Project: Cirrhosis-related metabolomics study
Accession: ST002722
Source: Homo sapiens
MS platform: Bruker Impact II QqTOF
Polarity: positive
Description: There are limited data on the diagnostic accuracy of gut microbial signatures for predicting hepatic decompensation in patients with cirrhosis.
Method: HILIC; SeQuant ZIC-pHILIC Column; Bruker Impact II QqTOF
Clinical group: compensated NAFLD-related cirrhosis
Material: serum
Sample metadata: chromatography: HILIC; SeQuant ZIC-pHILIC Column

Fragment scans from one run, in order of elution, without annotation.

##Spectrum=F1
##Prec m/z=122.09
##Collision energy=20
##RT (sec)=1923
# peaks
122.10 [1000]

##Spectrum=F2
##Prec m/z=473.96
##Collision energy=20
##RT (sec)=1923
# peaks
473.96 [1000], 464.97 [500]

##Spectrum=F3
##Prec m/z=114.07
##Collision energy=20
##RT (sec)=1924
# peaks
114.07 [1000], 70.07 [705]

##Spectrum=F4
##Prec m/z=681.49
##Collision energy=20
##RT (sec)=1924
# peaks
663.46 [1000], 664.47 [423], 607.40 [196], 665.47 [123]

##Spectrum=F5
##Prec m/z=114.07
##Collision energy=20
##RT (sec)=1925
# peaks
70.07 [1000], 114.07 [794]

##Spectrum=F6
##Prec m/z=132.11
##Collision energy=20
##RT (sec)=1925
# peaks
86.10 [1000]

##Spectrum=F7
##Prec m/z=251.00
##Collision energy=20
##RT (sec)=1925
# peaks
223.98 [1000], 241.99 [707], 196.97 [618], 250.99 [512]

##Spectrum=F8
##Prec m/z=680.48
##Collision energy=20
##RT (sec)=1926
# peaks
663.46 [1000], 664.47 [363], 607.40 [172], 665.47 [112]

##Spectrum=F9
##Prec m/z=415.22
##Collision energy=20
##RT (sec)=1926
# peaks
119.09 [1000], 135.09 [229]

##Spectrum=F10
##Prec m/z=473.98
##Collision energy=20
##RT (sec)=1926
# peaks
473.96 [1000], 464.96 [761]

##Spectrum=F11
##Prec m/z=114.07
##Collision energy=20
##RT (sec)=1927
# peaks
114.07 [1000], 70.07 [944]

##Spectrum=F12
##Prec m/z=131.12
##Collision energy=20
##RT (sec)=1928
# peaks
86.10 [1000]

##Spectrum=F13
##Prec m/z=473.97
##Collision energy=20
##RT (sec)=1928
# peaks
473.96 [1000], 464.97 [889]

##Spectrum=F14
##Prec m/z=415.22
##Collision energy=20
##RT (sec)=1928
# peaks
119.09 [1000]

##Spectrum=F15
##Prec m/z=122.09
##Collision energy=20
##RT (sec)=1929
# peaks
122.10 [1000]

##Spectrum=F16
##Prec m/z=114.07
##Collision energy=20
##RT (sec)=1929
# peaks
70.07 [1000], 114.07 [824]

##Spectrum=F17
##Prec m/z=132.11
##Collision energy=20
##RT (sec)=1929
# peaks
86.10 [1000]

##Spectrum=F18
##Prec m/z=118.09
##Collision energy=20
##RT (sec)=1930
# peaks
72.08 [1000], 70.07 [216]

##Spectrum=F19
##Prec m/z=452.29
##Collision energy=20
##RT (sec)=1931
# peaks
337.28 [1000]

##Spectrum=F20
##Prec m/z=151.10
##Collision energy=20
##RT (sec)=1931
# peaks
150.10 [1000]

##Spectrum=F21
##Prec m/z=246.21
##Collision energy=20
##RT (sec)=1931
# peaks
246.21 [1000]

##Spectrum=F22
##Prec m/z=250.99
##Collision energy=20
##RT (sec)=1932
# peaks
241.99 [1000], 223.98 [938], 196.97 [597], 250.99 [535]

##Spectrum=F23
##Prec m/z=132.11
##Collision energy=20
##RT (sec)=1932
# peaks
86.10 [1000], 89.08 [214]

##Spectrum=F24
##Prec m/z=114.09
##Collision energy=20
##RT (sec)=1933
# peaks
114.07 [1000], 70.07 [692]

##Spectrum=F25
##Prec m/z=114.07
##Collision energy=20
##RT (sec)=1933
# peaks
114.07 [1000], 70.07 [861]

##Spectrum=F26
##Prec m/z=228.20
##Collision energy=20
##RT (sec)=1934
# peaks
95.09 [1000]

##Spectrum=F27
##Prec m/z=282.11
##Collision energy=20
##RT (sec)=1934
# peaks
73.03 [1000]

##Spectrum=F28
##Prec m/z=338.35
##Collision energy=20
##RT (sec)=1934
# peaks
338.35 [1000], 90.06 [905]

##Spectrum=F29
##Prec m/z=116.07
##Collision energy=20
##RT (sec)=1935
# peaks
72.08 [1000], 70.07 [325]

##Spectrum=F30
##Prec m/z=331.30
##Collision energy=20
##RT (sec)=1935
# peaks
91.06 [1000], 149.03 [354]

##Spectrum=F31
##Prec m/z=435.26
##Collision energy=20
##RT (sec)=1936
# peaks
119.09 [1000]

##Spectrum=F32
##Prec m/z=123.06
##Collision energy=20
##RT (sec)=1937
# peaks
122.10 [1000]

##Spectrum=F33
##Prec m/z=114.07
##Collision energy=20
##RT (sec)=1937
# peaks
114.07 [1000], 70.07 [892]

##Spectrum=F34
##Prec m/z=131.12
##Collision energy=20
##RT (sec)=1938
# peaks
86.10 [1000]

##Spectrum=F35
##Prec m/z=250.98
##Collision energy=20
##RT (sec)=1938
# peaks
241.99 [1000], 223.98 [915], 250.99 [475], 196.97 [472]

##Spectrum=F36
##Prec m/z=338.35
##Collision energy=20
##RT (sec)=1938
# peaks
90.06 [1000], 338.35 [996]

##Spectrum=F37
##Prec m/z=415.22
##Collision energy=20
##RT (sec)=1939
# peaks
119.09 [1000]

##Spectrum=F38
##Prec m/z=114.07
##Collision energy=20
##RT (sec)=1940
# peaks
70.07 [1000], 114.07 [750]

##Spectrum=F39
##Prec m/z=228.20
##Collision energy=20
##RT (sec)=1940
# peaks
95.09 [1000], 67.06 [494], 109.11 [448]

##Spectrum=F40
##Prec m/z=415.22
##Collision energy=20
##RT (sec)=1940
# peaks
119.09 [1000]

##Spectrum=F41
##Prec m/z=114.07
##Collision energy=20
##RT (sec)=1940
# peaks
70.07 [1000], 114.07 [802]

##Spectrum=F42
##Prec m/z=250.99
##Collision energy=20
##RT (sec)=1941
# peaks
223.98 [1000], 241.99 [907], 196.97 [736], 250.99 [687]

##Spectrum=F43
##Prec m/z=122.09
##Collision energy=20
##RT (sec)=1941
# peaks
122.10 [1000]

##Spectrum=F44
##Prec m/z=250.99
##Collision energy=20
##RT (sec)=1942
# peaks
223.98 [1000], 241.99 [889], 196.97 [637], 250.99 [310]

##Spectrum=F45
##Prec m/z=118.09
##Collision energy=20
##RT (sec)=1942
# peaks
72.08 [1000]

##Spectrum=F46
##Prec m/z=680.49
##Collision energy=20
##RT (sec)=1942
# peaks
663.46 [1000], 664.47 [481], 607.40 [249]

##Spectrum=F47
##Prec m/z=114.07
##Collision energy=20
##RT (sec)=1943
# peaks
114.07 [1000], 70.07 [593]

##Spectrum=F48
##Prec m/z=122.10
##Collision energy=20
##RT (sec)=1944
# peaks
122.10 [1000]

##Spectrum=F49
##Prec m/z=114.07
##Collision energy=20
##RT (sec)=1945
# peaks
114.07 [1000], 70.07 [660]

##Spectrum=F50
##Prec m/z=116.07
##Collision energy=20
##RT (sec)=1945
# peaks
72.08 [1000], 70.07 [399]

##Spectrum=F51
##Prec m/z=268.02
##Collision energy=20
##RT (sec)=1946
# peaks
250.99 [1000], 241.99 [660], 223.98 [623], 251.99 [318], 98.99 [142]

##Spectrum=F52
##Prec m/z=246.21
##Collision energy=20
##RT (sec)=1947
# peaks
246.21 [1000]

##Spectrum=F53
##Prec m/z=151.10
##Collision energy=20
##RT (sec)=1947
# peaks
150.10 [1000]

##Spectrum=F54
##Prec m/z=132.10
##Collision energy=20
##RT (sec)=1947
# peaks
86.10 [1000]

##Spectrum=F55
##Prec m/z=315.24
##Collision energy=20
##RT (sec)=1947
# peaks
91.06 [1000], 315.24 [770], 149.03 [362]

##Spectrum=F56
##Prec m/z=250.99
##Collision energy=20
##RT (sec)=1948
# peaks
241.99 [1000], 223.98 [920], 196.97 [579], 251.00 [324]

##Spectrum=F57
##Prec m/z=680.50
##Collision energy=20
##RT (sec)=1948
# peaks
663.46 [1000], 664.47 [519], 607.40 [224], 665.47 [148], 608.41 [111]

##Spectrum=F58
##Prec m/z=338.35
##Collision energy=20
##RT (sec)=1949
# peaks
338.35 [1000], 90.06 [960]

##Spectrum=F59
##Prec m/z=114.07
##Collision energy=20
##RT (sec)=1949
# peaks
70.07 [1000], 114.07 [637]

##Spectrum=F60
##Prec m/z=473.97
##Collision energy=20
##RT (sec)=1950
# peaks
473.97 [1000]
